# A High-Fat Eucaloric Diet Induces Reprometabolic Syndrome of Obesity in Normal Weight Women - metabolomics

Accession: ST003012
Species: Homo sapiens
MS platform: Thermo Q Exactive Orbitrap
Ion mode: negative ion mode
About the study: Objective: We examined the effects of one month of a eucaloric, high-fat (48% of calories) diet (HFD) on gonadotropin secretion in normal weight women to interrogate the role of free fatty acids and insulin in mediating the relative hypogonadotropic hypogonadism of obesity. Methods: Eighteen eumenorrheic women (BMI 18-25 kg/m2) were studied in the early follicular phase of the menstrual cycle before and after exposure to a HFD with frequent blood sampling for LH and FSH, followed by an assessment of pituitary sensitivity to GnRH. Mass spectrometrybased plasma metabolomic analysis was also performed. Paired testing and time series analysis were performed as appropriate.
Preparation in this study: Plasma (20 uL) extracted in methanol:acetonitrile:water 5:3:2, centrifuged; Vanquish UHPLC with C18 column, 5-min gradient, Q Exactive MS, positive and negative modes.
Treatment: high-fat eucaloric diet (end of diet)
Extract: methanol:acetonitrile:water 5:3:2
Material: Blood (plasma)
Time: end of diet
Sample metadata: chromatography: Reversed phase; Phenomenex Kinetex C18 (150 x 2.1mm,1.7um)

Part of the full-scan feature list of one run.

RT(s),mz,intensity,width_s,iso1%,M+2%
41,243.062,1.8e6,1,8,-
41,135.030,1.6e6,1,-,-
41,148.043,1.4e6,1,-,-
41,296.135,1.1e6,1,-,-
41,128.070,9.8e5,1,-,-
41,212.002,7.9e5,1,-,-
41,273.041,5.9e5,2,19,-
41,130.086,8.4e6,3,7,-
41,285.990,3.4e6,8,-,-
41,154.061,2.1e6,6,7,-
41,286.998,1.7e6,8,10,-
41,83.024,1.7e6,5,-,-
42,113.023,9.3e5,3,-,-
42,134.893,1.8e6,5,-,-
44,94.979,3.4e6,4,-,-
44,155.001,1.2e6,8,-,-
46,194.905,1.2e6,40,-,-
48,94.979,3.6e6,7,-,-
50,134.893,1.7e6,2,-,-
52,134.893,2.1e6,2,-,-
52,83.024,2.0e6,8,-,-
52,172.957,1.8e6,10,-,-
52,116.927,9.0e6,15,0,3
52,117.927,1.0e6,15,8,-
52,136.891,6.6e5,28,-,-
53,140.985,6.0e5,16,-,-
53,172.957,1.5e6,6,-,-
62,94.979,3.8e6,12,-,-
62,83.024,2.6e6,5,-,-
62,134.893,1.4e6,19,-,-
67,94.979,3.6e6,5,-,-
73,116.927,8.2e6,30,0,3
73,94.979,4.1e6,9,-,-
73,83.024,2.6e6,7,-,-
73,164.071,1.6e6,13,10,-
73,117.927,9.8e5,30,-,-
73,172.957,2.0e6,25,-,-
73,187.006,9.8e5,13,8,4
73,140.985,7.2e5,26,-,-
77,94.979,3.3e6,2,-,-
77,83.024,2.1e6,3,-,-
83,134.972,6.0e5,9,-,-
84,112.984,1.5e6,2,-,-
85,162.967,8.7e5,5,-,-
85,218.950,6.1e5,3,3,-
87,112.984,5.8e6,3,2,-
87,84.989,6.9e5,3,-,-
88,112.984,5.1e6,12,-,-
89,262.976,7.5e5,14,6,-
89,344.980,6.8e5,13,9,-
90,142.019,7.2e5,3,-,-
92,523.001,6.8e5,7,16,-
95,141.016,5.1e7,9,0,1
95,127.000,2.0e7,12,3,1
95,305.023,5.9e6,8,9,2
95,223.020,5.7e6,8,6,1
95,291.008,4.9e6,9,7,2
95,373.011,3.4e6,8,9,3
95,387.027,3.1e6,7,11,2
95,209.004,3.0e6,10,6,1
95,142.019,2.2e6,9,1,-
95,276.992,2.2e6,11,6,1
95,358.995,1.9e6,10,10,2
95,455.014,1.7e6,7,13,4
95,469.029,1.4e6,7,13,4
95,440.998,1.0e6,8,-,-
95,537.017,9.4e5,7,14,-
95,470.988,7.6e5,6,-,-
95,99.005,7.2e5,14,-,-
95,551.033,7.0e5,6,-,-
95,485.004,6.4e5,5,15,8
95,552.991,6.2e5,5,16,7
95,181.009,5.9e5,13,5,-
97,403.000,9.6e5,6,11,8
98,83.024,2.1e6,6,-,-
98,320.997,1.1e6,6,10,-
98,306.982,1.1e6,6,8,8
98,388.985,1.0e6,6,-,-
98,194.988,9.1e5,14,4,-
98,374.969,6.5e5,6,-,-
98,292.966,5.9e5,5,8,-
100,156.990,3.8e6,6,4,7
100,142.974,2.6e6,3,3,7
102,128.958,2.4e6,4,2,8
102,94.979,1.1e6,2,-,-
102,239.093,1.2e6,2,14,-
104,94.979,2.5e6,2,-,-
104,83.024,4.1e6,1,-,-
104,224.062,2.5e6,2,22,-
104,238.077,8.1e5,2,-,-
104,68.013,7.1e5,9,5,-
105,203.082,5.9e6,2,11,-
105,173.118,5.6e5,1,-,-
105,245.049,2.6e6,1,-,-
106,150.055,9.3e6,2,9,-
106,179.057,1.6e6,1,7,-
106,173.104,9.1e5,7,7,-
106,129.091,7.2e5,5,7,-
106,94.979,3.7e6,2,-,-
106,106.040,3.0e6,6,-,-
106,172.957,1.5e6,9,-,-
106,162.967,1.3e6,9,-,-
106,109.039,1.3e6,10,-,-
106,103.014,9.2e5,19,3,-
106,86.023,7.1e5,32,4,-
106,187.133,9.8e5,2,12,-
106,255.631,9.3e5,3,28,-
106,134.972,5.6e5,7,-,-
107,242.176,1.5e6,2,14,-
107,367.159,7.4e6,2,21,4
107,170.073,5.6e5,2,19,-
107,369.175,3.1e6,2,22,4
107,165.091,6.5e5,3,10,-
108,397.206,9.8e5,2,24,-
108,448.307,1.0e6,2,26,-
108,449.151,8.3e5,2,20,-
109,94.979,3.7e6,5,-,-
109,155.001,1.6e6,23,3,-
109,140.985,9.8e5,20,-,-
109,84.989,6.5e5,11,-,-
110,194.905,1.1e6,7,-,-
111,300.044,1.4e6,4,12,6
111,363.061,1.3e6,3,15,9
111,261.060,9.2e5,5,-,-
111,345.050,9.1e5,6,17,13
111,367.032,8.1e5,5,-,-
111,377.077,7.1e5,4,17,-
111,76.969,6.0e5,2,-,-
111,299.045,1.0e7,4,-,-
111,242.176,1.7e6,4,17,-
111,150.055,1.3e6,2,10,-
111,301.041,9.5e5,4,8,5
111,359.066,7.1e5,8,-,-
112,121.028,2.6e6,5,8,-
112,146.024,1.9e6,3,8,-
112,307.065,1.8e6,5,10,-
112,377.022,1.7e6,4,22,12
112,267.073,9.6e5,4,-,-
112,76.969,7.9e5,3,-,-
112,321.081,7.7e5,5,11,-
112,239.078,1.0e8,4,3,7
112,240.077,7.1e6,4,22,5
112,443.142,5.8e6,3,30,14
112,265.148,4.1e6,2,11,4
112,221.067,2.5e6,4,6,6
112,302.074,7.8e5,5,-,-
112,339.003,6.7e5,5,20,11
112,503.109,6.1e5,3,41,18
113,285.083,6.3e7,4,8,7
113,299.099,5.2e7,4,10,7
113,275.055,3.4e6,4,4,39
113,297.153,1.7e6,2,19,4
113,277.185,6.2e5,3,23,-
113,112.984,3.8e6,23,-,-
113,94.979,1.9e6,1,-,-
114,116.927,2.1e7,17,-,-
114,134.893,9.7e5,8,-,-
114,309.174,8.1e5,2,14,-
114,311.169,4.8e6,2,18,5
114,165.040,1.3e6,2,4,7
115,143.107,2.9e6,5,7,-
115,239.068,1.1e6,3,-,-
115,267.124,9.7e5,3,15,-
115,94.979,2.4e6,5,-,-
116,144.044,8.6e6,3,10,-
116,325.185,5.2e6,2,18,4
116,540.331,4.3e6,6,29,5
116,554.347,3.9e6,6,31,6
116,293.180,1.2e6,2,15,-
116,161.099,4.0e6,6,8,3
116,835.534,8.2e5,9,-,-
117,106.040,5.2e6,6,-,-
118,221.121,2.0e7,7,8,3
118,207.105,5.6e6,7,8,4
118,339.200,2.2e6,2,22,5
118,834.530,1.6e6,9,-,-
118,476.279,9.4e5,4,25,-
118,283.104,7.5e5,5,7,-
118,158.060,2.1e6,3,11,-
118,237.098,6.8e5,6,-,-
119,564.331,1.4e6,7,32,-
119,578.347,1.3e6,6,-,-
122,827.565,6.5e5,24,-,-
123,443.142,1.5e6,13,-,-
124,143.107,2.7e6,5,9,-
125,239.060,9.5e6,2,2,10
125,223.028,1.7e6,2,3,11
125,240.059,1.2e6,3,9,7
125,465.305,8.1e5,2,27,-
126,160.956,6.7e5,2,7,62
126,215.165,5.9e5,4,12,-
126,357.123,5.9e5,8,20,-
126,167.107,1.1e6,2,10,-
127,405.268,6.8e5,9,22,-
127,222.077,5.9e5,2,-,-
127,443.196,1.0e6,9,-,-
128,193.123,1.6e6,2,13,-
128,431.185,2.6e6,2,23,4
128,445.200,2.2e6,2,25,-
128,826.562,1.4e6,25,-,-
